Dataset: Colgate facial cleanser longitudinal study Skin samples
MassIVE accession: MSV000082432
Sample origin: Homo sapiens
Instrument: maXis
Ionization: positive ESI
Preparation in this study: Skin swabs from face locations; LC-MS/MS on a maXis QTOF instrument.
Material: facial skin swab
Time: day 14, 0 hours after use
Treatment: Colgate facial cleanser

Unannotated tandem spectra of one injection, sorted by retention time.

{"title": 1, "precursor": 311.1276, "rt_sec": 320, "x": [311.126,268.260,271.268,291.210,309.217,194.129,197.193,165.137,233.238,233.153], "I": [100,21,20,18,16,13,13,12,12,11]}

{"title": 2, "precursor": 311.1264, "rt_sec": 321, "x": [311.125,268.260,177.167,142.948,251.212,85.062,194.166,115.030,165.084,211.203], "I": [100,95,20,19,18,16,15,12,11,11]}

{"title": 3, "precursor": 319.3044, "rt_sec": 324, "x": [301.218,300.290,319.302,282.272,302.218,283.288,302.239,299.282,270.283,278.219], "I": [100,47,44,30,26,22,16,15,15,14]}

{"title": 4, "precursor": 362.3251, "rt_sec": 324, "x": [177.116,198.133,305.208,183.083,321.238,187.131,135.114,325.224,345.209,104.072], "I": [100,60,59,57,57,56,53,52,50,49]}

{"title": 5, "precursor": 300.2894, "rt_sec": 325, "x": [117.057,300.285,268.258,281.204,240.231,258.249,257.247,195.051,245.113,164.150], "I": [100,79,43,36,33,32,31,30,26,25]}

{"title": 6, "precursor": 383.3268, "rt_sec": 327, "x": [383.329,381.260,151.088,323.257,339.309,121.101,156.102,177.116,209.156,282.279], "I": [100,21,10,9,9,9,8,8,7,6]}

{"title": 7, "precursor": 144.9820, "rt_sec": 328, "x": [144.983,121.966,99.040,122.969,131.963], "I": [100,96,22,16,11]}

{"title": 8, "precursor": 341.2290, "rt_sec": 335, "x": [341.232,106.052,107.071,339.252,88.037,295.226,111.054,321.216,191.108,322.245], "I": [100,31,24,22,13,13,11,8,8,7]}

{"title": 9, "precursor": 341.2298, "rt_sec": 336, "x": [341.228,106.048,339.250,179.110,143.110,139.106,240.231,135.115,322.238,259.214], "I": [100,43,21,15,13,12,12,10,10,10]}

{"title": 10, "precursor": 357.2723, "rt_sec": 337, "x": [357.268,147.073,211.205,130.049,129.065,90.052,101.073,313.301,321.271,247.143], "I": [100,86,80,73,50,24,24,17,17,17]}

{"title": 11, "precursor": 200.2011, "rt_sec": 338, "x": [200.198,181.151,167.091,141.090,173.119], "I": [100,11,10,9,4]}

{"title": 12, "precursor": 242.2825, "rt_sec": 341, "x": [242.281,240.087,223.216,179.103,95.086,205.205,143.112,198.143,167.104,222.218], "I": [100,13,12,12,10,7,7,6,6,5]}

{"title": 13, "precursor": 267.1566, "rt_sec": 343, "x": [267.155,119.090,203.178,137.135,167.139,228.221,249.226], "I": [100,33,27,25,17,17,14]}

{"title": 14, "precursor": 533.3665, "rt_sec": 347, "x": [533.373,531.371,261.116,190.105,189.123,321.188,195.005,237.108,109.099,288.124], "I": [100,31,15,13,12,10,9,9,9,8]}

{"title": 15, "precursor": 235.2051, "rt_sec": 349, "x": [235.208,217.192,151.143,219.215,146.051,137.098], "I": [100,21,20,16,10,9]}

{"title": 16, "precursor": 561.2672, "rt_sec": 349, "x": [561.266,441.315,442.330,481.411,293.221,275.095,447.276,280.121,460.343,522.137], "I": [100,12,7,6,5,4,4,4,4,4]}

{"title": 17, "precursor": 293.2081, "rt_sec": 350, "x": [293.207,275.201,271.106,247.214,245.226,291.189,125.132,91.051,202.185], "I": [100,33,21,20,17,17,15,5,5]}

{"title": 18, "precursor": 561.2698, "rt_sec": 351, "x": [561.267,387.215,559.333,304.221,274.183,353.238,193.158,133.106,89.056,482.369], "I": [100,14,11,11,8,8,8,8,7,7]}

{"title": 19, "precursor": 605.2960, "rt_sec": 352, "x": [605.290,485.344,486.333,293.200,487.345,138.102,309.125,525.344,447.248,568.341], "I": [100,11,6,5,5,4,4,4,4,4]}

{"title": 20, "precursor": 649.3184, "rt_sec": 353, "x": [649.321,297.240,529.371,377.195,293.212,647.368,531.389,109.065,219.141,351.220], "I": [100,17,15,7,6,4,4,4,4,4]}

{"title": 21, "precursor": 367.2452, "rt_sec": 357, "x": [367.242,345.208,327.196,365.227,326.833,131.081,328.198,201.143,350.228,199.035], "I": [100,35,31,21,12,12,12,11,10,10]}

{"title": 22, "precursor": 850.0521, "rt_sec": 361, "x": [808.004,850.047,809.014,675.988,543.967,227.929,452.930,319.931,655.972,216.952], "I": [100,48,25,16,10,9,8,7,7,6]}

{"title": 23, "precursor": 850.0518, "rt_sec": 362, "x": [808.002,850.049,809.005,675.989,248.924,359.941,245.939,299.926,385.295,431.954], "I": [100,24,18,17,9,7,5,5,5,5]}

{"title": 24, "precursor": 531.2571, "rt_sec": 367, "x": [531.256,411.306,529.352,451.298,452.291,239.089,279.112,515.348,133.083,387.242], "I": [100,11,6,5,3,3,3,3,3,3]}

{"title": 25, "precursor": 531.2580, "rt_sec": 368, "x": [531.257,529.352,452.366,451.367,411.308,367.287,528.336,241.111,283.178,370.311], "I": [100,12,8,7,6,3,3,3,3,3]}

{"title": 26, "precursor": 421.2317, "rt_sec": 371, "x": [421.228,321.137,146.980,419.264,322.139,419.179,221.039,181.073,418.735,203.039], "I": [100,14,10,7,7,5,5,5,4,4]}

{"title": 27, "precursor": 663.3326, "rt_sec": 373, "x": [663.331,543.388,544.395,367.246,393.256,239.087,559.385,562.396,583.455,563.409], "I": [100,12,4,3,2,2,2,2,2,2]}

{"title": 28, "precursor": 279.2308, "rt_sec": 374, "x": [279.228,149.101,181.125,107.083,263.234,153.093,97.063,277.211,123.114,81.070], "I": [100,40,34,24,21,19,15,15,14,14]}

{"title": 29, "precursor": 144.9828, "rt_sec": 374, "x": [121.966,144.981,122.970], "I": [100,98,28]}

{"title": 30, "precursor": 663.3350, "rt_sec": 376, "x": [663.335,543.388,583.437,584.439,544.391,239.085,309.128,265.103,266.227,133.087], "I": [100,9,5,3,2,1,1,1,1,1]}

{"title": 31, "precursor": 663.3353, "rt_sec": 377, "x": [663.335,583.441,543.391,661.439,177.111,584.449,393.259,544.403,583.385,323.210], "I": [100,9,7,4,4,4,4,3,3,3]}

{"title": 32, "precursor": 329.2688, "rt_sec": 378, "x": [329.271,312.322,254.242,120.101,226.212,118.058,99.086,327.245,215.102,245.231], "I": [100,51,35,27,26,26,26,24,22,22]}

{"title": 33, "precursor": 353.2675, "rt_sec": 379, "x": [353.273,117.053,351.247,293.204,109.100,118.058,119.085,121.103,261.225,305.172], "I": [100,64,35,21,20,17,16,13,12,12]}

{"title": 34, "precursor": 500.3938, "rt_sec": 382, "x": [500.389,236.149,482.385,199.114,422.369,498.366,109.064,225.164,267.216,371.134], "I": [100,87,33,20,17,17,15,15,15,14]}

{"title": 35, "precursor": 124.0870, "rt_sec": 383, "x": [124.085,123.962,124.145], "I": [100,24,5]}

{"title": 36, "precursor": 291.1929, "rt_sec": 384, "x": [291.192,243.171,227.201,273.226,101.061], "I": [100,18,14,12,9]}

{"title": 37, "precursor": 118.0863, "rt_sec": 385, "x": [118.085,76.038], "I": [100,23]}

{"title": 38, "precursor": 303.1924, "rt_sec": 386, "x": [303.194,285.238,211.203,189.112,301.236,211.160,177.130,287.241,265.260,109.142], "I": [100,38,25,14,10,10,9,9,8,3]}

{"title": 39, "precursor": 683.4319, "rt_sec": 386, "x": [683.433,385.173,598.329,331.338,305.154,303.146,557.301,259.115,400.282,287.141], "I": [100,8,4,3,3,3,3,3,2,2]}

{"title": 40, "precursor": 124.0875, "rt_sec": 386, "x": [124.090,123.966,124.028], "I": [100,17,9]}

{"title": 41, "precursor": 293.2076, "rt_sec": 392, "x": [293.209,261.219,93.071,277.209,121.102,125.099,218.203,164.105], "I": [100,7,6,6,6,5,4,3]}

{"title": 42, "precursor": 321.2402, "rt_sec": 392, "x": [321.238,319.226,285.250,303.240,151.110,263.278,201.159,230.211,255.084,191.045], "I": [100,11,6,5,5,5,5,4,4,4]}

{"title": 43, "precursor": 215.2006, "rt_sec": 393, "x": [215.197,101.059,111.080,95.084,117.090,109.098,163.151,177.164,83.089,195.163], "I": [100,34,20,17,17,16,15,14,14,12]}

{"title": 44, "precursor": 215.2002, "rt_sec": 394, "x": [215.200,97.102,195.177,121.103,181.158,158.119,97.065,127.145,84.081,123.123], "I": [100,9,8,8,7,7,6,6,5,4]}

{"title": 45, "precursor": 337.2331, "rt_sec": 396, "x": [337.235,109.100,292.185,321.248,219.219,333.209,165.092,335.265,279.184,318.115], "I": [100,12,8,8,7,6,6,6,6,5]}

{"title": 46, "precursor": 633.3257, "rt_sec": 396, "x": [633.320,513.374,553.428,337.110,365.263,86.017,241.232,631.397,306.242,514.391], "I": [100,20,6,5,4,3,3,3,3,3]}

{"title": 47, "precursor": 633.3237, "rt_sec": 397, "x": [633.328,513.368,337.249,553.446,305.215,243.125,329.185,553.426,265.171,241.108], "I": [100,12,6,6,6,5,5,5,4,4]}

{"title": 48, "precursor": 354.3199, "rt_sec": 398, "x": [295.230,294.211,331.295,219.210,126.056,80.944,117.077,163.108,231.139,308.298], "I": [100,95,61,58,56,55,45,45,44,41]}

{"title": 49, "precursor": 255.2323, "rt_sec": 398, "x": [237.225,215.198,197.187,219.208,85.097,211.166,139.111,121.104,129.127,167.142], "I": [100,55,53,33,29,27,26,24,24,19]}

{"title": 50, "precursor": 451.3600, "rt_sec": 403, "x": [283.180,369.297,451.357,89.061,201.168,109.064,340.265,150.060,197.076,449.349], "I": [100,58,50,43,42,34,34,33,33,29]}

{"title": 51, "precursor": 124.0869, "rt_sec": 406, "x": [124.087,124.043,123.963,123.119,123.080], "I": [100,25,21,11,7]}

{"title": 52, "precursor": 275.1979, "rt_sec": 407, "x": [275.194,121.107,177.124,135.076,254.070,257.195,147.109,219.103,111.038,175.148], "I": [100,23,17,16,12,12,10,10,9,8]}

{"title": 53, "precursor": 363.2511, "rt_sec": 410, "x": [363.249,361.238,124.038,329.250,259.164,95.085,83.084,140.071,231.215,301.252], "I": [100,14,6,6,5,5,5,5,4,3]}

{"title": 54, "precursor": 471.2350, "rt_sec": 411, "x": [471.233,391.337,392.347,195.122,393.348,127.147,85.030,269.184,455.358,245.023], "I": [100,32,9,6,4,4,4,3,3,3]}

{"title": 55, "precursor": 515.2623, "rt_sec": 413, "x": [515.260,513.357,133.090,205.190,224.206,398.283,455.315,435.364,397.266,512.334], "I": [100,25,3,3,3,3,2,2,2,2]}

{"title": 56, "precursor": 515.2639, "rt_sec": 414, "x": [515.262,513.353,241.218,436.374,227.241,223.205,111.117,435.377,85.068,397.273], "I": [100,14,5,3,2,2,2,2,2,2]}

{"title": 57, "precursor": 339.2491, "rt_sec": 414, "x": [339.246,337.106,337.154,295.225,199.165,189.124,305.233,259.204,246.109,296.165], "I": [100,47,18,12,9,9,8,8,8,7]}

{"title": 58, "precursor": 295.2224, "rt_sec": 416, "x": [137.129,255.039,213.111,201.012,261.226,97.099,233.225,105.071,277.224,95.084], "I": [100,94,92,87,82,78,78,75,73,70]}

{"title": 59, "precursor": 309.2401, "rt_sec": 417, "x": [307.218,254.868,293.263,125.099,164.121,99.081,307.148,292.240,192.139,219.212], "I": [100,47,45,42,40,39,36,32,31,30]}

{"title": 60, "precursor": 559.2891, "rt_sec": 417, "x": [559.288,479.396,391.276,479.342,455.356,275.190,439.346,481.356,261.181,236.225], "I": [100,6,3,3,2,2,2,2,2,2]}

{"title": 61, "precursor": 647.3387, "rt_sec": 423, "x": [647.344,527.394,528.395,567.451,567.384,239.090,347.255,568.446,335.264,645.424], "I": [100,9,3,2,2,1,1,1,1,1]}

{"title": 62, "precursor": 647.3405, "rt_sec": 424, "x": [647.340,527.388,567.450,528.391,568.452,239.085,543.382,133.090,335.257,265.094], "I": [100,8,4,2,1,1,1,1,1,1]}

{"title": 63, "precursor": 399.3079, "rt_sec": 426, "x": [399.307,296.296,107.073,397.290,241.217,321.243,309.172,187.023,383.324,397.264], "I": [100,13,13,7,6,5,5,4,4,4]}

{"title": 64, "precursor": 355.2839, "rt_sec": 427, "x": [355.279,245.223,353.270,263.238,149.126,230.138,353.163,161.132,313.289,95.088], "I": [100,67,62,58,17,17,16,15,15,14]}

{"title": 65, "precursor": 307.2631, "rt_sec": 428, "x": [137.129,261.226,95.085,109.099,123.114,244.215,163.147,179.140,111.076,161.131], "I": [100,74,67,57,51,48,40,36,35,34]}

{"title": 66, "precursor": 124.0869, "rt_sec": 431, "x": [124.089,123.962,123.094,123.119,124.111], "I": [100,22,17,11,5]}

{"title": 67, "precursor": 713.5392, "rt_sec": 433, "x": [173.155,115.112,231.194,713.542,249.206,174.155,233.172,117.092,175.133,289.237], "I": [100,36,32,14,11,11,10,9,8,8]}

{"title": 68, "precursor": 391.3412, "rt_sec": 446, "x": [391.345,195.125,89.060,133.085,107.072,177.110,196.127,85.099,357.006,178.113], "I": [100,50,20,16,12,11,8,7,7,6]}

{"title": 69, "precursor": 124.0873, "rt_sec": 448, "x": [124.086,123.962,122.966], "I": [100,28,8]}

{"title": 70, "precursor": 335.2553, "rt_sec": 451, "x": [335.254,319.268,259.242,333.162,130.066,266.996,333.240,333.124,317.251,319.977], "I": [100,6,4,3,3,2,2,2,1,1]}

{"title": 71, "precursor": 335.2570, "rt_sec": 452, "x": [335.253,95.086,203.056,333.296,123.096,174.135,105.070], "I": [100,16,15,12,11,10,10]}

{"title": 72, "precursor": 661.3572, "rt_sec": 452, "x": [661.352,541.398,177.109,581.453,542.418,581.407,245.139,193.057,262.224,337.105], "I": [100,8,3,3,3,3,2,2,2,2]}

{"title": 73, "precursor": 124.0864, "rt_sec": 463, "x": [124.087,123.964,123.080,123.313], "I": [100,39,18,3]}

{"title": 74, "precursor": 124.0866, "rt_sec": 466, "x": [124.087,105.954], "I": [100,2]}

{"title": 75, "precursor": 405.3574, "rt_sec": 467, "x": [195.124,405.352,133.084,360.322,403.284,227.203,283.116,155.183,334.286,364.095], "I": [100,68,28,23,13,12,11,10,8,6]}

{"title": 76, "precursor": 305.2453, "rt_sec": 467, "x": [305.243,245.135,277.985,287.179,288.163,140.116], "I": [100,11,8,6,6,4]}

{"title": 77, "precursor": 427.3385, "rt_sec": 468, "x": [427.344,367.329,270.283,165.091,177.108,425.278,410.442,425.241,110.095,265.164], "I": [100,19,17,16,16,14,13,13,13,12]}

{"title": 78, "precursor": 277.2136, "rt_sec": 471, "x": [277.217,235.175,179.082,244.993,261.080], "I": [100,11,9,8,4]}

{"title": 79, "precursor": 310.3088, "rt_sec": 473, "x": [271.263,310.305,293.285,289.274,165.137,201.179,109.099,276.203,163.143,249.248], "I": [100,78,16,14,11,11,10,10,10,9]}

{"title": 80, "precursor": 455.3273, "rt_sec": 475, "x": [173.154,115.111,81.027,117.097,371.234,175.128,231.198,369.257,387.273,289.248], "I": [100,45,33,30,26,25,23,20,19,18]}

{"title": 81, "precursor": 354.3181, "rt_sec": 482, "x": [354.322,331.300,295.290,111.119,223.094,275.281,167.066,332.312,101.047,308.262], "I": [100,65,26,24,23,18,18,17,14,14]}

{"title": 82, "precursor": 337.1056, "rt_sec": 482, "x": [337.106,171.165,84.080,319.291,125.017,167.141,297.286,198.155,125.098,184.161], "I": [100,20,14,13,13,13,12,12,11,11]}

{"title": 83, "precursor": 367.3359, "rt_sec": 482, "x": [324.331,365.134,367.331,349.241,197.040,224.910,111.114,97.064,189.160,365.329], "I": [100,91,88,87,71,71,56,55,50,50]}

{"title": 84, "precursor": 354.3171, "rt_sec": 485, "x": [331.303,332.303,267.113,338.336,91.053,352.229,147.080,132.094,227.214,117.076], "I": [100,18,13,13,12,11,11,9,9,9]}

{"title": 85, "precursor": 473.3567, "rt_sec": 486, "x": [117.089,233.174,173.154,175.131,115.110,291.215,471.326,116.114,101.093,115.075], "I": [100,61,55,48,45,11,10,9,9,6]}

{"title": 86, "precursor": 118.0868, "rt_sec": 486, "x": [118.087,98.955], "I": [100,16]}

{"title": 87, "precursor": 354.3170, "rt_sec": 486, "x": [331.301,354.315,313.291,293.171,116.054,275.271,332.306,307.262,162.151], "I": [100,77,20,14,13,12,11,9,5]}

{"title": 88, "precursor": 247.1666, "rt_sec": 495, "x": [124.087,229.146,189.113], "I": [100,15,12]}

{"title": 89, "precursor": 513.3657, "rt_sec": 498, "x": [173.153,115.111,117.090,81.031,214.155,231.193,233.174,175.131,429.281,174.155], "I": [100,78,53,42,31,29,22,22,19,18]}

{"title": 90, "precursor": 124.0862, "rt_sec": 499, "x": [124.087,123.965,124.041,123.095,123.078], "I": [100,22,3,3,1]}

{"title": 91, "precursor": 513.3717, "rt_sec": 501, "x": [173.155,115.112,510.846,231.197,117.090,177.112,510.346,89.059,175.132,174.158], "I": [100,56,37,26,22,21,16,16,16,15]}

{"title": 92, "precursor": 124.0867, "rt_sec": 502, "x": [124.087,105.954], "I": [100,2]}

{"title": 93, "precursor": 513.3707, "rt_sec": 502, "x": [173.155,117.093,115.110,175.130,510.840,510.343,81.030,511.346,233.175,229.140], "I": [100,62,45,35,34,31,30,30,28,27]}

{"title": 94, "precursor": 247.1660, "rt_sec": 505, "x": [124.087,247.164,165.123,189.106,206.143], "I": [100,87,17,16,11]}

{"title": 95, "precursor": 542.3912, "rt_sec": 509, "x": [173.154,115.112,117.091,214.155,231.195,233.174,185.135,174.158,175.133,429.282], "I": [100,76,42,29,28,22,20,15,15,12]}

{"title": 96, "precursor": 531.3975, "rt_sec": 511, "x": [117.091,175.132,173.153,115.111,233.175,291.215,115.074,349.257,174.156,176.134], "I": [100,55,52,50,34,15,9,8,6,6]}

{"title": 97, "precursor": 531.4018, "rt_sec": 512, "x": [117.089,173.152,175.132,115.110,233.173,231.191,291.215,115.071,176.132,407.295], "I": [100,56,53,46,40,11,10,9,8,7]}

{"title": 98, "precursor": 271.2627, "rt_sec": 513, "x": [271.260,243.236,93.068,96.092,244.222,109.099,262.240,205.194,223.198,149.125], "I": [100,42,16,13,13,12,12,10,8,8]}

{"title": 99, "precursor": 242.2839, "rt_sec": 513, "x": [242.285,200.198], "I": [100,6]}

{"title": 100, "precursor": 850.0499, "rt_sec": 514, "x": [807.994,850.041,675.977,809.013,563.964,299.928,339.946,319.943,234.969,583.949], "I": [100,47,19,11,10,8,7,7,6,6]}

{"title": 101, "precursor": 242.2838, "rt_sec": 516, "x": [242.283,223.132], "I": [100,5]}

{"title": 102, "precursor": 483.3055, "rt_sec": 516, "x": [483.302,226.216,481.414,193.127,197.081,481.476,141.124,164.153,171.099,171.136], "I": [100,10,9,7,7,6,5,5,5,4]}

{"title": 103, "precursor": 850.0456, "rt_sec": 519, "x": [808.001,850.043,809.004,675.983,117.091,563.967,695.990,221.949,543.975,300.222], "I": [100,33,18,14,10,8,6,6,5,5]}

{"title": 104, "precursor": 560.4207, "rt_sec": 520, "x": [117.091,173.153,175.132,115.112,233.173,291.217,115.075,174.157,234.177,116.114], "I": [100,71,68,59,43,17,12,10,8,8]}

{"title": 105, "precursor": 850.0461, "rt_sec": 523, "x": [808.004,850.053,809.001,675.975,216.954,563.963,319.935,809.997,256.968,847.569], "I": [100,38,20,12,10,10,8,8,8,7]}

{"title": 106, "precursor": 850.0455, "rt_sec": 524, "x": [807.998,850.048,808.999,675.972,563.971,543.964,676.976,319.935,281.247,655.974], "I": [100,63,22,14,9,8,7,7,6,6]}

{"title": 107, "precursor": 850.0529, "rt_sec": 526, "x": [807.994,850.041,809.003,675.983,431.942,433.328,245.935,695.973,403.327,117.090], "I": [100,41,24,15,13,8,8,7,6,6]}

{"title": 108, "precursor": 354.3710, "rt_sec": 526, "x": [354.367,111.114,335.142,123.077,248.042,99.077,345.207,331.296,261.215,310.266], "I": [100,34,29,26,25,23,19,17,15,10]}

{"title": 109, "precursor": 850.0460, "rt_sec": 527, "x": [808.003,850.046,809.013,675.984,655.991,635.960,433.338,299.068,563.984,561.360], "I": [100,35,16,12,9,8,6,6,6,5]}

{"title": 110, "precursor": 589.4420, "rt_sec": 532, "x": [117.091,173.153,175.133,115.111,233.175,291.218,101.096,349.259,115.074,174.157], "I": [100,82,76,74,52,21,12,11,11,11]}

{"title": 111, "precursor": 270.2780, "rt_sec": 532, "x": [270.275,127.077,191.184,99.115,157.155,229.216,260.762], "I": [100,28,23,14,12,12,8]}

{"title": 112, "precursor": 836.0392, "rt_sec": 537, "x": [836.035,807.996,543.959,563.979,117.098,162.013,173.159,363.224,164.964,365.916], "I": [100,45,31,30,26,23,20,18,18,18]}

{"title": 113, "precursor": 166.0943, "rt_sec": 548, "x": [166.094,120.080], "I": [100,77]}

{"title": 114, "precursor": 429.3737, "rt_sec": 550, "x": [429.376,165.091,163.111,203.128,207.179,219.102,215.148,172.126,111.083,388.697], "I": [100,52,17,16,15,13,12,11,11,10]}

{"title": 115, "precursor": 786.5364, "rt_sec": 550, "x": [124.088,663.460,664.462,495.273,551.334,439.206,101.058,607.381,327.075,383.140], "I": [100,96,44,40,33,31,28,21,19,18]}

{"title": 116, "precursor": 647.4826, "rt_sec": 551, "x": [173.153,117.091,175.132,115.111,233.174,291.216,231.195,174.156,115.075,349.259], "I": [100,84,77,61,58,23,15,14,12,11]}

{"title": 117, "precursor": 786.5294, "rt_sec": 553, "x": [124.087,663.443,607.385,495.267,664.451,101.062,175.134,551.317,234.176,87.041], "I": [100,36,33,25,22,13,12,11,9,9]}

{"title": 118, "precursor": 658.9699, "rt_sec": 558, "x": [173.154,115.112,117.091,233.176,175.134,231.192,243.179,81.030,347.282,543.391], "I": [100,45,42,29,27,22,14,13,12,10]}
